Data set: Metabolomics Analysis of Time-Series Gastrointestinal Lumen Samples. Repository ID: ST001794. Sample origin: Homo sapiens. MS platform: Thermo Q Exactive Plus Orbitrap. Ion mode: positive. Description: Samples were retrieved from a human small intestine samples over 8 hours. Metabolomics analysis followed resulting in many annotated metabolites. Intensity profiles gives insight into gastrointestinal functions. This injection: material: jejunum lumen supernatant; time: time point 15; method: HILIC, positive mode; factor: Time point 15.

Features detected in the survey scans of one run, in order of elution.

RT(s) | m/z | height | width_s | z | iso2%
485 | 278.0645 | 2.5e5 | 2 | - | -
485 | 277.0860 | 1.6e6 | 3 | 1 | 3
485 | 245.0751 | 1.1e6 | 3 | 1 | -
485 | 226.1193 | 7.9e5 | 3 | 1 | -
485 | 124.0397 | 6.7e5 | 3 | - | -
485 | 344.1825 | 6.1e5 | 3 | 1 | -
485 | 322.1438 | 5.6e5 | 4 | 1 | -
485 | 74.0854 | 3.9e5 | 3 | - | -
485 | 299.0680 | 3.3e5 | 3 | - | -
486 | 115.1233 | 1.8e6 | 2 | - | -
486 | 339.1648 | 3.8e5 | 4 | - | -
486 | 437.1642 | 3.6e5 | 3 | - | -
486 | 463.1434 | 3.4e5 | 3 | - | -
486 | 214.0712 | 2.5e5 | 20 | - | -
486 | 365.1063 | 1.2e6 | 4 | 1 | -
486 | 283.1296 | 3.8e5 | 3 | - | -
487 | 100.1123 | 8.6e5 | 14 | 1 | -
487 | 282.1432 | 5.5e5 | 2 | - | -
487 | 666.3443 | 2.4e5 | 3 | - | -
487 | 280.0912 | 1.5e6 | 2 | 1 | -
487 | 260.1613 | 1.4e6 | 2 | 1 | -
487 | 276.1563 | 1.4e6 | 3 | 1 | -
487 | 298.1382 | 7.1e5 | 3 | 1 | -
487 | 261.1451 | 4.6e5 | 3 | - | -
487 | 537.1931 | 3.8e5 | 2 | - | -
487 | 302.0732 | 3.1e5 | 3 | - | -
487 | 225.0874 | 2.9e5 | 2 | - | -
487 | 318.1671 | 2.7e5 | 3 | - | -
488 | 303.1672 | 2.3e6 | 2 | 1 | -
488 | 102.1280 | 2.1e6 | 6 | - | -
488 | 114.0916 | 1.3e6 | 9 | - | -
488 | 325.1492 | 7.2e5 | 3 | - | -
488 | 228.0983 | 2.5e5 | 2 | - | -
488 | 72.0810 | 1.9e6 | 13 | - | -
488 | 214.1478 | 5.4e5 | 7 | 1 | -
489 | 118.0655 | 2.0e6 | 3 | - | -
489 | 320.1825 | 1.6e6 | 3 | 1 | -
489 | 83.0606 | 7.3e5 | 20 | - | -
489 | 146.0928 | 3.0e5 | 3 | - | -
489 | 115.1233 | 1.5e6 | 3 | - | -
489 | 342.1648 | 5.3e5 | 2 | - | -
489 | 312.1539 | 5.0e5 | 2 | - | -
489 | 287.1043 | 4.4e5 | 4 | 1 | -
489 | 273.1453 | 3.3e5 | 3 | - | -
489 | 241.1165 | 2.4e5 | 2 | - | -
489 | 219.1345 | 2.0e6 | 3 | 1 | -
489 | 265.1225 | 1.2e6 | 5 | 1 | 4
489 | 479.1384 | 9.5e5 | 2 | 1 | -
489 | 290.1719 | 8.8e5 | 3 | 1 | -
489 | 303.1461 | 5.4e5 | 6 | 1 | -
489 | 214.0305 | 5.3e5 | 6 | - | -
489 | 279.1381 | 4.5e5 | 2 | - | -
489 | 405.2354 | 4.4e5 | 3 | - | -
490 | 239.1034 | 3.0e5 | 2 | - | -
490 | 278.1606 | 2.7e5 | 3 | - | -
490 | 292.2027 | 4.5e5 | 4 | 1 | -
490 | 280.1298 | 3.1e5 | 3 | - | -
490 | 300.1451 | 2.3e5 | 3 | - | -
491 | 90.0552 | 1.8e6 | 2 | - | -
491 | 154.0591 | 1.7e6 | 2 | - | -
491 | 269.1848 | 1.2e6 | 2 | - | -
491 | 136.0485 | 7.7e5 | 2 | - | -
491 | 214.0332 | 6.1e5 | 10 | 1 | -
491 | 289.1402 | 5.6e5 | 5 | - | -
492 | 136.0993 | 1.9e6 | 3 | 1 | -
492 | 77.0388 | 1.6e6 | 19 | - | -
492 | 133.0742 | 9.6e5 | 3 | - | -
492 | 465.2831 | 9.2e5 | 4 | 1 | -
492 | 157.0779 | 7.5e5 | 3 | - | -
492 | 214.1498 | 5.2e5 | 4 | - | -
492 | 136.0931 | 5.1e5 | 3 | - | -
492 | 377.2153 | 4.1e5 | 2 | - | -
492 | 139.0672 | 2.8e5 | 3 | - | -
492 | 658.3779 | 2.5e5 | 2 | - | -
492 | 380.2341 | 2.5e5 | 2 | - | -
492 | 268.1275 | 1.4e6 | 3 | 1 | -
492 | 348.1775 | 8.7e5 | 3 | - | -
492 | 342.1568 | 5.2e5 | 3 | - | -
492 | 217.1300 | 4.2e5 | 3 | - | -
492 | 278.1178 | 4.1e5 | 3 | - | -
492 | 295.1297 | 3.7e5 | 3 | - | -
492 | 370.1596 | 3.5e5 | 2 | - | -
492 | 252.1451 | 3.1e5 | 4 | - | -
492 | 138.0442 | 2.7e5 | 5 | - | -
493 | 260.1612 | 1.5e6 | 2 | 1 | -
493 | 146.0815 | 6.5e5 | 3 | - | -
493 | 511.1648 | 5.5e5 | 3 | 1 | -
493 | 680.3605 | 3.5e5 | 3 | - | -
493 | 335.0956 | 3.1e5 | 4 | - | -
493 | 283.1295 | 2.9e5 | 3 | - | -
493 | 511.2498 | 2.4e5 | 3 | - | -
493 | 227.1009 | 2.1e6 | 2 | 1 | -
493 | 187.1082 | 1.5e6 | 6 | 1 | -
493 | 282.1432 | 8.2e5 | 2 | 1 | -
493 | 320.1251 | 6.4e5 | 3 | 1 | -
493 | 361.2090 | 5.2e5 | 3 | - | -
493 | 101.0793 | 5.0e5 | 72 | - | -
493 | 377.0852 | 3.4e5 | 8 | - | -
494 | 359.2661 | 9.5e5 | 3 | 1 | -
494 | 383.1911 | 7.7e5 | 3 | - | -
494 | 247.0932 | 7.4e5 | 2 | - | -
494 | 298.1381 | 7.3e5 | 2 | 1 | -
494 | 424.2175 | 5.1e5 | 2 | - | -
494 | 198.0879 | 4.9e5 | 3 | - | -
494 | 199.1082 | 4.1e5 | 2 | - | -
494 | 209.0902 | 3.7e5 | 4 | - | -
494 | 276.1563 | 5.8e5 | 3 | - | -
494 | 337.1114 | 4.6e5 | 4 | - | -
494 | 349.1114 | 3.0e5 | 3 | - | -
494 | 137.0380 | 3.0e5 | 5 | - | -
495 | 118.0654 | 2.2e6 | 8 | - | -
495 | 239.1012 | 3.1e5 | 11 | - | -
495 | 391.2384 | 2.6e5 | 3 | - | -
496 | 291.1436 | 3.0e5 | 3 | - | -
496 | 488.2127 | 3.6e5 | 2 | 1 | -
496 | 636.3001 | 2.8e5 | 3 | 1 | -
496 | 658.2829 | 2.6e5 | 3 | 1 | -
497 | 247.1295 | 2.4e6 | 3 | 1 | -
497 | 229.1188 | 8.2e5 | 2 | 1 | -
497 | 281.1139 | 1.2e6 | 3 | 1 | -
497 | 114.0917 | 9.7e5 | 10 | - | -
497 | 642.3088 | 5.9e5 | 3 | 1 | -
497 | 244.0935 | 5.4e5 | 2 | - | -
497 | 320.1824 | 5.2e5 | 4 | 1 | -
497 | 583.2505 | 4.8e5 | 5 | 1 | -
497 | 214.1451 | 4.8e5 | 5 | 1 | -
497 | 389.1444 | 3.1e5 | 3 | - | -
497 | 620.3267 | 3.1e5 | 3 | 1 | -
498 | 307.1007 | 1.2e6 | 3 | 1 | -
498 | 332.1350 | 3.1e5 | 4 | - | -
498 | 118.0654 | 2.3e6 | 15 | - | -
498 | 381.1777 | 7.5e5 | 3 | 1 | -
498 | 561.2681 | 4.5e5 | 5 | - | -
498 | 403.1599 | 4.3e5 | 3 | - | -
499 | 272.1612 | 6.0e5 | 3 | 1 | 15
499 | 263.0747 | 2.6e5 | 3 | - | -
499 | 258.1344 | 5.6e5 | 7 | - | -
499 | 302.1243 | 3.1e5 | 4 | - | -
499 | 575.3053 | 2.9e5 | 2 | 1 | -
499 | 317.1828 | 2.7e5 | 2 | - | -
500 | 88.0759 | 2.4e6 | 12 | - | -
500 | 118.0865 | 2.1e6 | 9 | - | -
500 | 456.3191 | 5.5e5 | 4 | 1 | -
500 | 118.0615 | 2.0e6 | 3 | - | -
500 | 689.3610 | 4.1e5 | 4 | 1 | -
500 | 318.1670 | 3.3e5 | 4 | - | -
500 | 74.1078 | 3.0e5 | 4 | - | -
500 | 667.3789 | 2.8e5 | 3 | 1 | -
500 | 328.1489 | 2.8e5 | 4 | - | -
500 | 375.1884 | 2.4e5 | 7 | - | -
501 | 83.0606 | 1.9e6 | 3 | 1 | -
501 | 306.1668 | 6.4e5 | 3 | 1 | -
501 | 214.1448 | 4.6e5 | 5 | - | -
501 | 217.1188 | 1.3e6 | 8 | 1 | -
501 | 246.1456 | 1.1e6 | 3 | - | -
501 | 214.0323 | 5.7e5 | 4 | - | -
501 | 268.1275 | 2.9e5 | 3 | - | -
502 | 362.1930 | 4.8e5 | 3 | - | -
502 | 289.1403 | 4.2e5 | 3 | 1 | -
502 | 266.1029 | 2.5e5 | 3 | - | -
502 | 479.1383 | 3.3e5 | 3 | - | -
502 | 206.1029 | 2.8e5 | 3 | - | -
503 | 164.0298 | 5.1e5 | 3 | - | -
503 | 322.0808 | 2.8e5 | 3 | - | -
503 | 335.0956 | 2.8e5 | 4 | - | -
503 | 259.1298 | 2.7e5 | 4 | - | -
503 | 112.0508 | 2.5e5 | 3 | - | -
503 | 294.1457 | 8.6e5 | 3 | 1 | -
503 | 102.0552 | 6.7e5 | 4 | - | -
503 | 79.0916 | 4.1e5 | 4 | - | -
503 | 107.0866 | 3.7e5 | 3 | - | -
503 | 146.9807 | 3.2e5 | 39 | - | -
503 | 382.2459 | 3.0e5 | 3 | 1 | -
504 | 173.0925 | 1.6e6 | 3 | 1 | -
504 | 489.2832 | 1.3e6 | 4 | 2 | -
504 | 112.0872 | 7.2e5 | 3 | - | -
504 | 397.1706 | 3.2e5 | 3 | - | -
504 | 411.1861 | 3.2e5 | 3 | - | -
504 | 203.1142 | 2.6e5 | 3 | - | -
504 | 396.1862 | 2.5e5 | 2 | - | -
504 | 169.0613 | 2.5e5 | 4 | - | -
504 | 310.1406 | 1.5e6 | 3 | 1 | -
504 | 95.0494 | 5.1e5 | 49 | - | -
504 | 332.1226 | 4.5e5 | 3 | - | -
504 | 389.2041 | 2.8e5 | 4 | - | -
505 | 369.1755 | 5.5e5 | 4 | - | -
505 | 118.0865 | 2.0e6 | 11 | - | -
505 | 269.1139 | 1.2e6 | 3 | 1 | -
505 | 247.1296 | 1.1e6 | 3 | 1 | 17
505 | 291.0959 | 5.3e5 | 2 | - | -
505 | 426.1969 | 4.9e5 | 3 | 1 | -
505 | 347.1934 | 4.1e5 | 5 | - | -
505 | 404.2149 | 2.9e5 | 3 | - | -
505 | 351.1672 | 2.5e5 | 3 | - | -
506 | 148.0431 | 2.8e5 | 2 | - | -
506 | 431.3854 | 2.5e5 | 66 | - | -
506 | 88.0759 | 2.4e6 | 10 | - | -
506 | 510.2547 | 6.9e5 | 3 | - | -
506 | 488.2727 | 4.7e5 | 3 | - | -
507 | 333.1777 | 1.6e6 | 3 | 1 | -
